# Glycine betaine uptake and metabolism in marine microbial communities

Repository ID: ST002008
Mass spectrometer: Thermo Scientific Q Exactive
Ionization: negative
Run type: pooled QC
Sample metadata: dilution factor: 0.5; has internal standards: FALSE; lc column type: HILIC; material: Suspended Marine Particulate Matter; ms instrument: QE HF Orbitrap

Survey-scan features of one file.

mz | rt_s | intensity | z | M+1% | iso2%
116.9275 | 5 | 3.1e7 | - | - | -
80.9640 | 5 | 1.5e7 | - | - | -
107.0352 | 5 | 5.4e6 | - | - | -
83.0239 | 5 | 4.9e6 | - | - | -
68.0130 | 5 | 2.6e6 | - | - | -
145.0511 | 5 | 2.3e6 | - | - | -
131.0353 | 5 | 2.2e6 | - | - | -
122.0350 | 5 | 2.1e6 | - | - | -
86.0236 | 5 | 1.5e6 | - | - | -
82.0287 | 5 | 1.4e6 | - | - | -
99.9247 | 5 | 1.3e6 | - | - | -
159.0668 | 5 | 1.1e6 | - | - | -
133.0510 | 5 | 9.8e5 | - | - | -
96.9590 | 5 | 8.5e5 | - | - | -
61.9871 | 7 | 2.1e7 | - | - | -
85.9984 | 7 | 1.0e7 | - | - | -
114.9352 | 7 | 5.4e6 | - | - | -
255.2332 | 8 | 1.6e6 | 1 | 20 | -
283.2646 | 8 | 1.4e6 | - | - | -
60.9829 | 8 | 1.2e6 | - | - | -
60.0080 | 9 | 3.6e6 | - | - | -
75.0076 | 9 | 1.9e6 | - | - | -
60.9998 | 9 | 1.2e6 | - | - | -
60.9881 | 12 | 5.9e6 | - | - | -
60.9828 | 13 | 1.3e6 | - | - | -
60.9831 | 16 | 1.3e6 | - | - | -
61.0009 | 17 | 1.3e6 | - | - | -
61.0004 | 22 | 1.3e6 | - | - | -
60.9919 | 25 | 6.6e8 | - | - | -
62.9961 | 25 | 7.6e6 | - | - | -
61.9952 | 28 | 9.9e6 | - | - | -
61.9871 | 29 | 2.9e6 | - | - | -
166.0536 | 29 | 9.7e5 | - | - | -
61.9953 | 31 | 9.5e6 | - | - | -
61.0005 | 31 | 1.4e6 | - | - | -
61.0013 | 33 | 1.4e6 | - | - | -
60.9833 | 35 | 1.4e6 | - | - | -
60.9668 | 39 | 9.0e5 | - | - | -
60.9840 | 41 | 8.0e5 | - | - | -
61.0005 | 46 | 1.4e6 | - | - | -
94.9795 | 48 | 1.4e6 | - | - | -
156.0117 | 52 | 1.0e7 | - | - | -
212.0748 | 53 | 6.4e7 | 1 | 10 | 4
61.9871 | 54 | 2.7e6 | - | - | -
107.0352 | 58 | 3.0e6 | - | - | -
132.0558 | 58 | 2.3e6 | - | - | -
60.9830 | 58 | 1.5e6 | - | - | -
120.0557 | 58 | 1.4e6 | - | - | -
145.0512 | 58 | 1.2e6 | - | - | -
171.0670 | 58 | 9.9e5 | - | - | -
121.0509 | 58 | 9.9e5 | - | - | -
131.0354 | 58 | 9.6e5 | - | - | -
159.0669 | 58 | 8.6e5 | - | - | -
157.0513 | 58 | 8.3e5 | - | - | -
60.9956 | 59 | 6.5e6 | 1 | 3 | -
107.0352 | 62 | 5.6e6 | 1 | 3 | -
83.0239 | 62 | 4.7e6 | - | - | -
91.0290 | 62 | 2.9e6 | - | - | -
132.0558 | 62 | 2.7e6 | 1 | 7 | -
145.0511 | 62 | 2.6e6 | - | - | -
65.0133 | 62 | 2.2e6 | - | - | -
92.0243 | 62 | 2.0e6 | - | - | -
136.0507 | 62 | 1.4e6 | - | - | -
133.0510 | 62 | 1.3e6 | - | - | -
68.0130 | 62 | 1.2e6 | - | - | -
121.0509 | 62 | 1.2e6 | - | - | -
163.0618 | 62 | 1.2e6 | - | - | -
105.0447 | 62 | 1.1e6 | - | - | -
148.0508 | 62 | 1.1e6 | - | - | -
123.0554 | 62 | 1.1e6 | - | - | -
150.0664 | 62 | 1.0e6 | - | - | -
171.0669 | 62 | 9.9e5 | - | - | -
110.0349 | 62 | 9.5e5 | - | - | -
186.0780 | 62 | 9.4e5 | - | - | -
81.0446 | 62 | 9.2e5 | - | - | -
111.0553 | 62 | 9.2e5 | - | - | -
138.0663 | 62 | 8.8e5 | - | - | -
82.0286 | 62 | 8.4e5 | - | - | -
122.0349 | 62 | 8.3e5 | - | - | -
147.0668 | 62 | 8.0e5 | - | - | -
124.0506 | 62 | 7.9e5 | - | - | -
61.0002 | 65 | 1.4e6 | - | - | -
61.9871 | 69 | 2.5e6 | - | - | -
60.9829 | 70 | 1.3e6 | - | - | -
132.0558 | 72 | 2.3e6 | - | - | -
120.0557 | 72 | 1.1e6 | - | - | -
121.0509 | 72 | 9.6e5 | - | - | -
157.0512 | 72 | 9.2e5 | - | - | -
83.0239 | 77 | 4.2e6 | - | - | -
107.0352 | 77 | 3.5e6 | - | - | -
65.0133 | 77 | 2.3e6 | - | - | -
91.0290 | 77 | 2.2e6 | - | - | -
145.0511 | 77 | 1.6e6 | - | - | -
92.0243 | 77 | 1.5e6 | - | - | -
82.0287 | 77 | 1.2e6 | - | - | -
133.0510 | 77 | 9.2e5 | - | - | -
134.0351 | 77 | 8.9e5 | - | - | -
68.0130 | 77 | 8.9e5 | - | - | -
136.0507 | 77 | 8.8e5 | - | - | -
148.0508 | 77 | 8.3e5 | - | - | -
